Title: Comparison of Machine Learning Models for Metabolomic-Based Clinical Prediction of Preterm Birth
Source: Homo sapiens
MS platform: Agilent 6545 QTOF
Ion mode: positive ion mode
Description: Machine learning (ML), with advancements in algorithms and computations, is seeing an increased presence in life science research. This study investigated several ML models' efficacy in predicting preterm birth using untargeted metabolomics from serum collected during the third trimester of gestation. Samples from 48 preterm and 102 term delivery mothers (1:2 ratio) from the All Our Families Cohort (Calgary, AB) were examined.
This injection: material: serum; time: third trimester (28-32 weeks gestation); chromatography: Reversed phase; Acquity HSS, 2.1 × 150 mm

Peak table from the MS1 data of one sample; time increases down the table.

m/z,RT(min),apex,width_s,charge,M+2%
370.257,9.98,2.2e3,4,1,-
185.588,9.98,1.9e3,4,2,-
70.991,9.98,1.8e3,21,-,-
490.338,9.98,1.2e3,5,-,-
206.101,9.98,9.6e2,4,2,-
570.354,9.98,2.8e3,4,1,-
592.335,9.98,1.1e3,4,1,-
269.137,9.98,1.1e3,4,-,-
237.112,9.98,1.1e3,4,-,-
488.334,9.99,2.3e3,10,2,-
209.117,9.99,1.4e3,4,-,-
648.931,9.99,1.1e3,14,2,-
363.155,9.99,1.1e3,4,-,-
479.319,9.99,9.0e2,10,-,-
142.976,9.99,8.1e2,17,-,-
626.918,10.00,1.6e3,11,2,-
629.396,10.00,1.9e3,10,-,-
91.007,10.00,1.1e3,18,-,-
487.832,10.01,4.5e3,9,1,-
485.354,10.01,8.7e2,11,2,-
92.503,10.02,7.7e2,16,-,-
246.623,10.02,4.0e3,4,2,-
437.210,10.02,1.3e3,4,-,-
629.898,10.02,1.2e3,10,2,-
295.225,10.02,1.1e3,4,-,-
351.181,10.02,9.8e2,4,-,-
498.255,10.02,9.3e2,3,-,-
277.215,10.03,1.2e3,4,1,-
313.234,10.03,1.2e3,5,-,-
357.200,10.03,9.9e2,4,-,-
269.208,10.03,2.3e3,9,-,-
437.193,10.03,9.0e2,3,-,-
331.187,10.04,3.4e3,6,1,-
124.087,10.04,1.4e3,18,-,-
157.083,10.04,1.1e3,17,-,-
607.383,10.04,2.2e3,15,2,-
257.151,10.04,9.2e2,3,-,-
319.223,10.04,8.5e2,17,-,-
675.506,10.04,8.1e2,10,-,-
176.095,10.04,7.9e2,4,-,-
235.167,10.04,7.5e2,2,-,-
327.192,10.05,2.0e3,3,1,-
605.406,10.05,1.4e3,14,-,-
504.307,10.05,1.3e3,3,-,-
468.297,10.06,5.2e3,15,2,-
329.208,10.06,1.5e3,8,1,-
457.305,10.06,9.1e2,12,2,-
495.293,10.06,7.6e2,4,-,-
505.310,10.06,7.5e2,5,-,-
140.068,10.06,3.6e3,4,-,-
465.819,10.06,3.4e3,15,2,-
467.259,10.06,2.9e3,2,1,-
603.297,10.07,2.2e3,8,-,-
830.549,10.07,2.2e3,2,1,-
604.905,10.07,1.8e3,13,-,-
674.503,10.07,2.1e3,11,-,-
618.245,10.07,8.8e2,9,1,-
654.294,10.07,8.5e2,8,-,-
587.310,10.08,1.5e3,7,-,-
280.171,10.08,9.0e2,6,-,-
298.144,10.08,2.2e3,6,2,-
799.979,10.08,1.5e3,5,2,-
459.246,10.08,1.3e3,6,-,-
580.290,10.09,3.1e3,7,1,-
591.260,10.09,7.3e2,5,1,-
762.978,10.09,5.3e3,3,2,-
523.297,10.09,2.4e3,4,2,-
534.292,10.09,2.0e3,7,1,25
526.301,10.09,2.0e3,5,2,-
295.643,10.09,1.8e3,6,-,-
595.255,10.09,1.1e3,7,-,-
297.146,10.10,5.3e3,6,2,-
524.298,10.10,4.5e3,4,2,-
522.795,10.10,1.8e3,4,-,-
771.964,10.10,1.5e3,3,2,-
796.971,10.10,1.2e3,5,2,-
913.604,10.11,1.2e3,8,1,-
269.643,10.11,1.0e3,5,-,-
598.265,10.11,7.6e2,8,-,-
296.145,10.11,2.5e3,6,2,-
277.630,10.11,9.2e2,6,-,-
276.633,10.12,1.9e3,6,2,-
787.985,10.12,1.1e3,4,2,-
275.633,10.12,9.6e2,6,2,-
549.306,10.12,8.4e2,4,2,-
540.318,10.12,3.7e3,4,2,-
790.994,10.13,2.9e3,4,2,-
301.640,10.13,1.0e3,6,-,-
292.654,10.14,4.6e3,6,2,-
636.322,10.14,8.3e2,5,-,-
445.311,10.15,1.4e3,6,-,-
480.306,10.15,1.2e3,4,1,-
98.984,10.16,2.8e3,5,-,-
586.373,10.16,7.3e2,10,-,-
309.181,10.17,2.8e3,5,1,-
585.370,10.17,2.8e3,11,-,-
582.892,10.17,2.5e3,14,2,-
299.179,10.17,9.5e2,3,-,-
347.181,10.18,7.5e2,5,-,-
630.476,10.18,1.9e3,11,-,-
869.578,10.19,1.6e3,11,1,-
605.327,10.19,9.1e2,3,1,-
585.872,10.20,1.6e3,12,-,-
140.068,10.21,3.7e3,6,-,-
564.359,10.22,8.5e2,12,-,-
635.432,10.22,5.6e3,10,1,-
280.654,10.22,4.0e3,4,2,-
443.806,10.22,3.8e3,12,2,-
349.161,10.22,8.5e2,3,-,-
446.785,10.23,2.6e3,11,2,-
289.640,10.23,8.8e2,5,-,-
435.292,10.23,8.5e2,11,-,-
366.298,10.23,7.7e2,4,-,-
321.240,10.24,1.7e3,5,1,-
560.879,10.24,3.1e3,13,2,-
563.357,10.25,3.9e3,12,2,-
319.223,10.25,2.3e3,7,1,-
84.960,10.25,1.4e3,17,-,-
570.353,10.27,1.3e3,4,1,-
142.976,10.27,7.6e2,13,-,-
424.772,10.29,2.2e3,10,-,-
243.135,10.30,2.9e3,5,1,-
825.552,10.30,2.0e3,12,-,-
677.951,10.30,9.6e2,13,-,-
680.430,10.30,9.5e2,13,2,-
820.596,10.30,1.0e3,12,1,-
204.138,10.31,3.1e3,3,1,-
344.238,10.31,1.5e3,3,1,-
371.179,10.31,8.6e2,4,-,-
541.341,10.32,4.5e3,13,2,-
372.272,10.32,2.2e3,3,1,-
281.210,10.32,1.9e3,3,-,-
437.192,10.32,9.4e2,12,-,-
424.271,10.32,5.3e3,10,-,-
203.599,10.32,1.8e3,4,-,-
293.207,10.32,1.3e3,8,-,-
253.142,10.32,9.7e2,4,-,-
539.869,10.32,8.4e2,13,-,-
826.555,10.32,8.3e2,12,-,-
421.793,10.33,2.9e3,10,2,-
331.223,10.33,1.2e3,7,1,-
665.441,10.33,1.1e3,4,1,-
530.352,10.33,7.6e2,12,-,-
538.866,10.34,3.9e3,11,2,-
502.289,10.34,3.3e3,4,1,-
658.417,10.34,1.3e3,13,2,-
542.347,10.34,1.2e3,10,-,-
536.388,10.34,8.8e2,9,2,-
591.406,10.34,4.0e3,9,1,-
125.985,10.34,2.3e3,16,-,-
259.631,10.34,2.0e3,4,2,-
263.197,10.34,9.6e2,10,-,-
656.440,10.34,8.7e2,14,-,-
329.207,10.35,1.3e3,15,-,-
451.229,10.35,7.5e2,4,-,-
178.088,10.36,1.4e3,3,-,-
438.296,10.37,1.7e3,3,1,-
621.416,10.37,1.5e3,4,1,-
586.450,10.37,1.4e3,9,1,-
655.939,10.37,1.3e3,12,-,-
333.166,10.37,8.3e2,3,-,-
616.460,10.37,9.7e2,4,-,-
331.187,10.38,4.9e3,3,1,-
194.593,10.38,3.6e3,3,2,-
577.391,10.38,2.6e3,4,1,-
572.435,10.38,1.6e3,4,1,-
399.174,10.38,1.4e3,3,1,-
249.184,10.39,1.9e3,3,-,-
528.409,10.40,2.8e3,4,1,-
520.334,10.40,9.7e2,16,-,-
568.336,10.40,8.5e2,3,-,-
533.364,10.40,4.5e3,4,1,-
575.315,10.40,1.2e3,4,-,-
281.657,10.40,1.0e3,6,-,-
434.753,10.40,9.7e2,4,2,-
513.340,10.41,2.5e3,4,1,-
285.152,10.41,2.2e3,4,2,-
576.408,10.41,1.9e3,4,-,-
569.301,10.41,1.3e3,4,1,-
644.261,10.41,8.0e2,6,1,-
291.140,10.41,7.5e2,5,-,-
288.640,10.41,1.8e3,5,-,-
288.138,10.41,1.0e3,5,-,-
542.335,10.41,8.8e2,4,-,-
514.375,10.41,8.5e2,12,-,-
289.640,10.42,5.1e3,6,2,-
612.323,10.42,4.2e3,4,1,-
805.008,10.42,9.5e2,3,2,-
551.313,10.42,9.1e2,4,2,-
104.106,10.43,4.7e3,5,1,-
484.383,10.43,3.7e3,4,1,-
482.359,10.43,3.1e3,4,1,-
504.341,10.43,2.4e3,4,1,-
290.638,10.43,1.8e3,6,-,-
629.313,10.43,1.7e3,4,1,-
550.314,10.43,1.5e3,4,2,-
606.306,10.43,1.5e3,6,1,-
776.571,10.43,1.4e3,9,1,-
560.309,10.43,9.7e2,4,1,27
517.354,10.44,1.9e3,14,-,-
